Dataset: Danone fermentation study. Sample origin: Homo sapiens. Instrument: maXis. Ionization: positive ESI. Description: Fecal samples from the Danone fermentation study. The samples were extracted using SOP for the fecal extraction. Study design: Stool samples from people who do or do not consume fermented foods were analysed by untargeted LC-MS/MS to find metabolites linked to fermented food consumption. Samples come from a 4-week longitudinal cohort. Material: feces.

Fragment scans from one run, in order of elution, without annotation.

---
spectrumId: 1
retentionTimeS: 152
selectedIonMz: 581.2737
mz_array: [101.0587,135.0502,189.0486,199.1710,202.0825,209.1177,233.0746,236.0980,239.1163,265.1035,265.1407,267.1559,268.1619,311.1268,337.1034,337.1664,338.1080,339.1738,457.6882,469.0203,500.8532,579.2485]
intensity_array: [396,396,408,643,643,371,408,371,371,371,1695,9999,2178,384,7699,408,2264,532,619,396,396,384]

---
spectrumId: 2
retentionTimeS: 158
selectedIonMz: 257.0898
mz_array: [102.8525,105.0353,135.0830,141.0902,144.1013,153.0926,155.0420,158.1164,177.0365,178.1292,181.0603,181.1191,187.0084,187.0811,192.0880,193.1432,196.0805,197.0981,201.0133,240.1656,252.9162,257.0875]
intensity_array: [1225,1322,742,1032,1645,1097,1032,613,710,806,839,613,677,968,839,1258,806,903,742,645,774,9999]

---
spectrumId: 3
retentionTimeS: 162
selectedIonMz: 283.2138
mz_array: [93.0711,109.1028,112.0867,123.0398,123.0813,146.0420,160.1133,170.1193,174.0202,179.0032,180.0965,183.0679,183.0943,208.0624,212.0988,213.0629,236.1290,251.1284,255.1103,265.1419,279.9054,283.2130]
intensity_array: [632,843,9999,4614,820,726,655,726,655,960,702,702,655,749,702,679,702,2951,749,843,1007,7519]

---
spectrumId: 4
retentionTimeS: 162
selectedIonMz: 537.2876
mz_array: [127.0715,131.0816,181.0461,220.0354,237.1140,249.1124,263.0740,267.1310,283.1573,287.1223,295.1456,298.0469,312.2654,337.1094,359.1798,438.2701,443.1445,446.2745,479.2458,480.2478,535.1396,537.2863]
intensity_array: [720,743,2062,767,1223,2230,720,1390,767,1007,887,911,767,2446,935,839,887,1055,4411,792,6640,9999]

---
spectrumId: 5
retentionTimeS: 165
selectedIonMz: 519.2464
mz_array: [88.0759,105.0757,113.0750,127.0404,137.0620,146.0985,233.0826,235.1077,251.9750,253.0854,285.1066,308.1743,315.0842,322.0487,322.1765,327.1204,377.0430,451.0887,498.4854,501.2563,502.2165,519.2451]
intensity_array: [1587,699,1075,529,580,563,768,529,614,682,819,785,631,546,529,956,563,563,870,1229,682,9999]

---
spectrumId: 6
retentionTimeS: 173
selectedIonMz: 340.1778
mz_array: [105.0334,136.0792,153.0528,157.1072,158.0815,163.0764,190.0447,210.9927,212.9866,223.1410,227.0544,247.1435,267.1588,281.1779,287.1730,311.0392,318.6675,323.1816,333.1042,338.1058,338.1602,340.1785]
intensity_array: [649,433,390,404,433,1948,433,390,418,563,476,462,519,390,433,447,375,793,418,6840,375,9999]

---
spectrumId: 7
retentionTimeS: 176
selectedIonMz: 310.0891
mz_array: [87.0444,97.9155,107.9485,109.0220,123.0827,146.0277,149.0690,153.0389,167.0705,168.0769,174.0114,196.0936,211.0988,224.1375,225.0363,232.9104,271.0765,291.1681,295.2023,297.1238,308.1901,310.0898]
intensity_array: [1792,1691,1492,1641,1641,1840,2189,3383,1792,1742,1840,1989,2338,1592,1742,2488,1592,1891,1691,1492,1592,9999]

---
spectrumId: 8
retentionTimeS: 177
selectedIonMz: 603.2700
mz_array: [189.0486,201.0444,209.0456,227.0613,245.0318,245.0698,246.0719,247.0648,263.0795,264.0836,265.0862,320.1665,365.1428,412.1086,415.1646,416.1651,417.1664,433.1734,434.1805,499.2059]
intensity_array: [324,267,350,1966,424,3215,355,251,4953,319,225,251,288,235,9999,2040,382,565,382,230]

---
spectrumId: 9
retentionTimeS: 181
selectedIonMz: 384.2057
mz_array: [81.0681,83.0207,87.0512,89.0586,127.0445,144.0062,149.0596,166.0937,197.0898,206.0723,214.8537,219.1039,235.1324,252.1264,261.1290,282.1851,302.1039,329.1833,367.0929,375.1576,382.1965,384.2069]
intensity_array: [486,593,486,745,638,532,699,532,654,638,486,501,547,517,775,608,471,471,532,501,623,9999]

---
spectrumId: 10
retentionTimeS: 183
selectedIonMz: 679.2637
mz_array: [89.0617,172.1012,181.0567,200.1477,206.9091,231.0694,267.1185,271.1059,337.1066,338.1075,339.2079,342.0813,342.1113,365.1354,366.1402,367.1667,417.2314,475.5827,504.5338,529.2148,588.2126,665.2023]
intensity_array: [536,521,506,550,491,476,521,446,5000,1250,417,431,417,9999,2187,565,536,446,446,491,655,446]

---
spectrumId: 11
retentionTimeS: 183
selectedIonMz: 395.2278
mz_array: [89.0603,133.0854,144.0780,146.0951,166.0903,177.1120,188.1052,199.1296,210.1165,221.1376,222.1487,225.1479,226.0583,232.1312,245.1176,254.1459,263.1580,283.1735,303.0806,331.1899,337.1083,393.1927]
intensity_array: [9999,8842,1345,931,3276,4035,3845,1189,1723,2636,793,1017,845,1723,965,1103,1052,1172,1052,879,793,1172]

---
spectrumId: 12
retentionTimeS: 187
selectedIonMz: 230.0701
mz_array: [95.0509,100.9928,105.0332,106.0368,149.0596,150.0625,160.9906,163.0267,179.0015,181.0384,197.0119,198.0157,199.0177,207.0531,212.0989,215.0221,216.0249,225.0638,230.0700]
intensity_array: [125,135,5976,1047,2374,1727,603,821,1463,659,2253,253,123,817,385,3974,269,1098,9999]

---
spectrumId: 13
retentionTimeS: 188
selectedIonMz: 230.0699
mz_array: [77.0381,95.0489,105.0340,106.0372,137.0155,145.0161,149.0601,150.0628,160.9899,163.0278,179.0019,180.0046,181.0368,184.0039,197.0118,207.0508,208.0597,212.1016,215.0222,216.0268,225.0623,230.0701]
intensity_array: [265,235,5136,558,131,352,1473,917,521,655,1352,178,612,127,2231,848,141,325,3557,223,654,9999]

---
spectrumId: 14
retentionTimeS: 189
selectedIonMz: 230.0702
mz_array: [77.0394,95.0488,105.0341,106.0368,125.0656,145.0161,149.0594,150.0643,160.9944,163.0257,179.0013,181.0347,182.0470,197.0108,198.0137,207.0520,212.1005,213.1014,215.0220,216.0188,225.0637,230.0706]
intensity_array: [334,238,4760,405,192,339,1846,1376,339,789,1163,374,182,2854,329,587,734,182,3100,202,814,9999]

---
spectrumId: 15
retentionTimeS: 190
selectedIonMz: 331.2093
mz_array: [111.1238,130.0633,137.0616,149.0242,149.0601,150.0688,154.0512,154.0968,158.1151,225.8414,227.0728,230.0707,231.0728,264.9871,272.7148,281.1161,285.0618,301.1221,320.3846,329.1468,329.1962,331.2093]
intensity_array: [179,160,179,185,3139,493,166,172,160,240,302,357,166,160,253,185,363,443,154,240,763,9999]

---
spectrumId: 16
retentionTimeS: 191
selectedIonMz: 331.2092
mz_array: [105.0363,119.0900,145.0800,147.1189,149.0591,150.0606,151.1042,167.1052,168.0691,182.1391,211.0841,212.1064,223.0410,230.0684,255.1022,282.9441,301.1207,313.1068,315.1470,323.9636,329.1954,331.2086]
intensity_array: [499,162,131,241,4226,236,127,153,158,127,140,136,144,399,179,149,784,127,144,144,674,9999]

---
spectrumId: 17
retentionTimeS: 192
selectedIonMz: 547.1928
mz_array: [233.0780,337.1048,338.1080,339.1094]
intensity_array: [1251,9999,2890,388]

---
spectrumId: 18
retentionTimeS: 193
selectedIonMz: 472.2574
mz_array: [89.0594,133.0856,166.0897,177.1121,188.1030,210.0817,210.1115,217.0527,233.0774,251.0759,254.1455,261.1090,261.1565,265.1456,423.1941,461.2691,461.7733,462.2656,469.2523,469.7537,470.2318,472.2576]
intensity_array: [903,544,388,424,663,263,496,263,562,353,329,406,329,388,287,1231,299,400,627,789,323,9999]

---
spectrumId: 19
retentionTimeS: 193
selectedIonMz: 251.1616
mz_array: [120.0511,123.1129,136.1097,137.0962,141.0915,147.1156,149.0696,150.1369,182.0933,184.0622,189.0721,191.1041,210.0392,217.9115,224.1188,225.1033,231.0878,235.0988,235.1659,247.0953,247.2046,251.1608]
intensity_array: [188,221,188,196,254,188,188,262,229,155,213,172,245,262,180,229,262,270,164,319,180,9999]

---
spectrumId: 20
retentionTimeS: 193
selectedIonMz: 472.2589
mz_array: [89.0582,90.0635,133.0838,142.0665,144.0803,166.0891,177.1080,207.0427,233.0799,240.0683,261.1083,264.1300,265.1134,265.1414,326.0175,353.1340,461.2704,462.1098,462.2697,469.2505,469.7535,472.2562]
intensity_array: [578,637,1132,413,1226,1545,637,413,2512,401,731,554,495,814,424,790,578,472,979,1427,1568,9999]

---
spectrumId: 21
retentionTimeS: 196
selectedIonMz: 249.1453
mz_array: [134.9689,157.0020,177.0929,179.0372,179.9572,186.0140,190.1000,197.0153,202.0112,205.1253,209.0798,215.0185,221.9185,225.0426,247.1371,249.1442]
intensity_array: [518,588,471,494,941,471,471,682,518,518,917,941,612,494,447,9999]

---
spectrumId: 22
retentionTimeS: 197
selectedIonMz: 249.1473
mz_array: [99.0428,109.0720,110.0583,129.0526,136.9923,143.0339,149.1319,152.1171,162.0770,173.0104,179.0377,189.0460,202.1001,207.0258,207.1019,221.0644,228.0494,230.1131,231.1545,233.1743,244.0794,249.1444]
intensity_array: [542,739,640,1084,788,443,1182,566,739,443,763,640,763,690,714,493,493,542,542,813,542,9999]

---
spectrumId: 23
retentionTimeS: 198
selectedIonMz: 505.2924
mz_array: [89.0595,90.0646,128.0904,133.0871,144.0747,155.0988,166.0919,175.0976,177.1139,178.1106,188.1030,189.0995,210.1158,221.1385,232.1308,243.1460,254.1425,265.1613,269.0720,364.2514,502.2519,503.2027]
intensity_array: [4633,907,1108,9999,2292,2946,6450,1612,5341,1108,6650,932,3703,2822,4709,1435,1511,1511,1485,983,1033,1008]

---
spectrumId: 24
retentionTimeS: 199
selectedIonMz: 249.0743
mz_array: [120.0816,129.0543,130.0554,131.0668,133.0971,145.0143,151.0789,154.0286,166.0657,170.0527,177.0939,192.1075,201.0301,202.1536,204.1248,207.0357,207.1825,213.0421,215.0437,225.0439,233.1422,249.0753]
intensity_array: [1250,9999,2875,1750,1313,1188,1376,1376,1626,2126,1250,1626,1501,1125,1125,3063,1313,1938,1376,2126,1376,6750]

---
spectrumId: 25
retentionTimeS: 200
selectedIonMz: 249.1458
mz_array: [105.0346,119.0217,121.0996,123.1175,124.0825,129.0495,146.0517,157.0637,177.0908,191.0656,192.0717,203.0925,225.0436,233.0807,249.1462]
intensity_array: [355,497,284,497,444,853,391,710,462,355,746,284,1332,426,9999]

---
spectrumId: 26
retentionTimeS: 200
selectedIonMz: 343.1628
mz_array: [99.0344,101.0974,105.0339,106.0366,109.0297,137.0924,145.1025,163.0735,164.0748,168.0969,195.0959,206.1173,207.0262,209.1191,215.0234,293.1665,296.1455,297.1633,315.0502,330.0780,341.1547,343.1653]
intensity_array: [510,510,3630,1039,529,492,586,9999,643,567,605,605,624,870,662,548,510,643,1664,567,548,7616]

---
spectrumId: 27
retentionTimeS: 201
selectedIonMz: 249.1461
mz_array: [122.0989,126.1023,128.0280,129.0510,134.1076,137.1329,139.0289,160.0806,194.1212,203.9382,206.9998,207.0277,225.0485,226.2539,226.8640,231.1904,235.0861,249.1438]
intensity_array: [609,533,406,710,635,482,736,457,507,507,660,888,507,609,533,533,558,9999]

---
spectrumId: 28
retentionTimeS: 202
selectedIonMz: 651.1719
mz_array: [149.0608,277.0994,281.0626,300.0845,333.0764,336.1263,337.1037,337.1491,338.1082,370.1269,407.4160,417.0341,427.1590,431.0783,432.0823,443.3239,447.0530,447.1079,448.1100,451.1682,495.7752,651.1754]
intensity_array: [410,349,523,349,503,882,9999,390,1857,349,451,349,451,1764,390,420,380,7109,2031,533,349,2225]

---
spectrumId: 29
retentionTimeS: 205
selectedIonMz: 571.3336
mz_array: [86.1021,87.0411,89.0607,133.0861,144.0779,153.0529,164.8689,166.0879,177.1086,186.1012,188.1004,210.0894,210.1173,229.1034,232.1255,243.1499,267.0468,276.1558,365.1339,497.9505,517.2821,571.3417]
intensity_array: [1385,1385,8207,9999,1494,1005,1087,1222,3750,1087,1222,1141,1467,1332,2010,1033,1305,1332,5922,1033,1033,2092]

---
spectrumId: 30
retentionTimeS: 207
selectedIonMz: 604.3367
mz_array: [89.0591,117.0928,131.0737,133.0847,166.0916,175.0983,177.1111,221.1367,254.1366,276.1438,289.1035,290.1049,337.1009,365.1354,593.3422,593.8483,594.3512,601.0691,601.2097,601.8568,602.3587,604.3342]
intensity_array: [712,311,253,525,324,246,259,369,356,440,1581,350,745,278,1023,635,330,324,246,1761,1438,9999]
